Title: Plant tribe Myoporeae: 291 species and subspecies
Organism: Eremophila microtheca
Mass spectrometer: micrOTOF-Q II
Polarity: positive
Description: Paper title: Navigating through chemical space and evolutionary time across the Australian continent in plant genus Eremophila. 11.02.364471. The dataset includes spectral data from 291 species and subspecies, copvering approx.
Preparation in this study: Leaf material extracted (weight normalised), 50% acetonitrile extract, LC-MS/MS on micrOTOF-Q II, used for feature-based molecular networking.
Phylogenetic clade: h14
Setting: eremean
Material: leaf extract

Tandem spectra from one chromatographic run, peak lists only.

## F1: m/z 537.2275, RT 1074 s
mass/charge = 189.053, 190.056, 191.070, 203.072, 207.064, 207.152, 208.075, 209.076, 217.094, 501.210
relative abundance = 50, 4, 4, 4, 100, 3, 12, 3, 3, 3

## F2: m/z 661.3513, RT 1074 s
mass/charge = 109.104, 111.116, 189.055, 207.065, 208.067, 209.074, 221.078, 313.178, 331.192, 332.191
relative abundance = 5, 4, 10, 100, 15, 5, 14, 12, 42, 13

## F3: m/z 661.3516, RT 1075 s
mass/charge = 111.115, 189.054, 207.065, 208.068, 209.073, 221.080, 313.182, 314.176, 331.191, 332.195
relative abundance = 4, 7, 100, 15, 4, 11, 14, 5, 38, 11

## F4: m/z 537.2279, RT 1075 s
mass/charge = 111.118, 189.054, 190.057, 191.067, 203.070, 205.088, 207.065, 208.068, 209.075, 257.114
relative abundance = 3, 48, 4, 4, 3, 3, 100, 16, 4, 3

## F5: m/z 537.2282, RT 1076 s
mass/charge = 69.069, 81.066, 185.100, 189.054, 190.059, 191.071, 203.068, 207.064, 208.071, 229.085
relative abundance = 2, 2, 2, 43, 4, 3, 3, 100, 10, 2

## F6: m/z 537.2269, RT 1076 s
mass/charge = 69.074, 111.118, 189.055, 190.056, 191.068, 207.063, 208.066, 209.070, 209.097, 229.090
relative abundance = 4, 2, 42, 4, 5, 100, 17, 3, 3, 3

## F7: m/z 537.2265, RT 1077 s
mass/charge = 81.070, 111.114, 189.055, 190.059, 191.068, 207.065, 208.072, 221.071, 243.105, 313.182
relative abundance = 2, 4, 47, 7, 4, 100, 11, 3, 3, 3

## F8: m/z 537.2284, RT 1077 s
mass/charge = 69.067, 111.117, 189.055, 190.061, 191.073, 207.064, 208.069, 209.076, 221.085, 229.085
relative abundance = 2, 2, 44, 4, 5, 100, 12, 2, 2, 2

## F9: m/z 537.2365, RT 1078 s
mass/charge = 69.072, 111.117, 123.113, 189.054, 190.058, 191.071, 207.066, 208.073, 209.077, 483.273
relative abundance = 3, 6, 2, 42, 11, 4, 100, 9, 3, 2

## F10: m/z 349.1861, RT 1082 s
mass/charge = 69.067, 189.055, 190.055, 201.049, 203.070, 207.063, 211.117, 219.067, 257.112, 313.177
relative abundance = 12, 100, 18, 22, 12, 77, 12, 13, 13, 20

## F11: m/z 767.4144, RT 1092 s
mass/charge = 127.112, 141.124, 207.064, 281.192, 299.201, 300.211, 331.184, 341.204, 359.226, 611.359
relative abundance = 78, 17, 13, 26, 100, 22, 13, 15, 48, 12

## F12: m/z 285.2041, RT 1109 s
mass/charge = 69.069, 159.081, 161.095, 162.100, 173.097, 174.128, 175.111, 187.111, 201.126, 229.155
relative abundance = 14, 9, 100, 7, 15, 6, 36, 13, 27, 9

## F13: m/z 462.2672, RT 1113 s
mass/charge = 161.093, 173.095, 175.113, 201.090, 219.103, 227.141, 269.149, 283.204, 284.208, 325.216
relative abundance = 7, 4, 5, 19, 5, 18, 4, 100, 23, 14

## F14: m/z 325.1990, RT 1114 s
mass/charge = 161.097, 185.095, 199.112, 213.125, 213.155, 227.141, 241.160, 255.202, 283.206, 284.213
relative abundance = 5, 9, 6, 9, 6, 26, 14, 7, 100, 19

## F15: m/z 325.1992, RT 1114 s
mass/charge = 185.092, 187.108, 199.109, 213.130, 213.165, 227.141, 228.149, 241.160, 283.206, 284.209
relative abundance = 8, 5, 6, 6, 6, 26, 7, 12, 100, 22

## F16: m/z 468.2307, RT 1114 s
mass/charge = 219.104, 227.146, 283.206, 407.217, 408.218
relative abundance = 6, 5, 6, 100, 27

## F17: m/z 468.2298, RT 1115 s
mass/charge = 236.104, 281.072, 407.219, 408.217, 409.221
relative abundance = 4, 7, 100, 26, 5

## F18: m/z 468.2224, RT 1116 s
mass/charge = 201.143, 219.100, 227.137, 281.091, 283.207, 284.221, 407.219, 408.224, 409.266
relative abundance = 4, 4, 4, 5, 10, 8, 100, 31, 5

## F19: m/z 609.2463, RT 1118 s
mass/charge = 391.348
relative abundance = 100

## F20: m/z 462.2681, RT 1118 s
mass/charge = 109.100, 161.095, 173.095, 175.111, 201.091, 219.101, 227.142, 283.204, 284.208, 325.213
relative abundance = 5, 7, 6, 6, 14, 6, 23, 100, 22, 20

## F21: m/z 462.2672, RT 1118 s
mass/charge = 109.104, 161.099, 173.094, 175.110, 201.090, 219.101, 227.143, 283.205, 284.206, 325.216
relative abundance = 6, 5, 5, 8, 17, 6, 22, 100, 22, 18

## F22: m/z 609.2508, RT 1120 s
mass/charge = 227.198, 442.467
relative abundance = 100, 78

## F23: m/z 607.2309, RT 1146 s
mass/charge = 607.252
relative abundance = 100

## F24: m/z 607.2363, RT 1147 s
mass/charge = 218.155, 351.256, 537.295, 547.252, 548.222, 579.257
relative abundance = 50, 51, 41, 100, 43, 91

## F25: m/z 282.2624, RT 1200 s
mass/charge = 69.069, 71.084, 81.069, 83.084, 95.086, 97.101, 100.074, 107.085, 111.079, 114.090
relative abundance = 91, 30, 28, 100, 34, 74, 49, 26, 24, 32

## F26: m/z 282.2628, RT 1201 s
mass/charge = 69.070, 71.084, 81.069, 83.085, 93.070, 97.066, 97.101, 100.075, 111.116, 114.091
relative abundance = 87, 28, 39, 100, 27, 30, 88, 44, 29, 29

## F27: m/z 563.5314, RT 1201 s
mass/charge = 95.081, 97.100, 114.091, 125.133, 175.146, 247.239, 265.261, 282.280, 283.279
relative abundance = 6, 5, 5, 5, 5, 5, 13, 100, 22

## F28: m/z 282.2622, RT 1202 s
mass/charge = 69.070, 71.086, 81.069, 83.085, 86.059, 95.085, 97.101, 100.075, 114.090, 121.102
relative abundance = 94, 29, 45, 100, 26, 41, 76, 34, 40, 26

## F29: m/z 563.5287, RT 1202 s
mass/charge = 109.101, 111.120, 125.098, 207.065, 247.239, 265.252, 266.263, 282.276, 283.275, 393.151
relative abundance = 10, 5, 5, 6, 9, 15, 8, 100, 21, 6

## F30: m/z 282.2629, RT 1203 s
mass/charge = 69.070, 71.085, 81.069, 83.085, 95.086, 97.065, 97.101, 100.075, 121.100, 135.116
relative abundance = 93, 37, 41, 100, 52, 32, 73, 51, 35, 30
